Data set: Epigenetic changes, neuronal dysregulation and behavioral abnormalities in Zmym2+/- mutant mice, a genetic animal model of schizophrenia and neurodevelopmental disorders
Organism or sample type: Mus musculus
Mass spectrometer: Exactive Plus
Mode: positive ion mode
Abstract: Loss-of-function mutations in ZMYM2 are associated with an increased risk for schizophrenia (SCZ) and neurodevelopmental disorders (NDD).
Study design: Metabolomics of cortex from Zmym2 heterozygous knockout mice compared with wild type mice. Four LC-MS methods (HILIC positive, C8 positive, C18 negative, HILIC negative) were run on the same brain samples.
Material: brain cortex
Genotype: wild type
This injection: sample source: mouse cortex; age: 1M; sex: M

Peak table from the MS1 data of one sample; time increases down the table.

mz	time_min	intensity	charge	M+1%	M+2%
962.682	10.56	1.2e5	1	60	-
668.657	10.56	9.9e4	1	49	-
636.667	10.56	8.1e4	-	-	-
654.641	10.58	1.1e5	1	59	-
817.613	10.58	3.4e5	1	59	-
833.586	10.58	8.4e4	1	59	-
974.760	10.60	1.1e5	1	70	-
545.472	10.60	8.8e4	-	-	-
524.542	10.61	5.2e5	-	-	-
507.515	10.61	3.5e5	1	37	-
529.497	10.61	3.4e5	1	37	-
900.735	10.61	9.3e4	-	-	-
898.728	10.63	4.8e5	1	62	-
612.594	10.63	3.8e5	1	32	-
525.545	10.63	2.2e5	-	-	-
683.596	10.63	1.3e5	-	-	-
517.498	10.64	8.6e4	-	-	-
617.549	10.64	2.1e5	1	42	-
710.667	10.66	9.0e4	1	59	-
701.607	10.66	6.0e5	1	46	-
717.577	10.66	9.9e4	-	-	-
696.652	10.67	4.0e5	1	43	13
824.659	10.67	8.4e4	1	65	-
874.656	10.68	5.0e5	1	58	19
896.638	10.68	1.3e5	1	49	-
571.487	10.68	1.8e5	1	56	-
788.655	10.68	1.4e5	1	54	-
555.513	10.69	6.3e5	1	47	9
564.573	10.69	3.7e5	-	-	-
533.531	10.69	3.7e5	1	37	-
717.603	10.69	4.5e5	1	46	-
733.578	10.69	1.5e5	-	-	-
727.665	10.69	1.1e5	-	-	-
712.647	10.70	7.1e5	1	51	13
726.662	10.71	1.8e5	-	-	-
1024.776	10.72	1.0e5	1	60	-
628.589	10.72	2.5e5	1	49	-
633.545	10.72	1.5e5	1	49	-
727.623	10.73	3.0e5	1	49	-
722.668	10.73	1.8e5	1	52	-
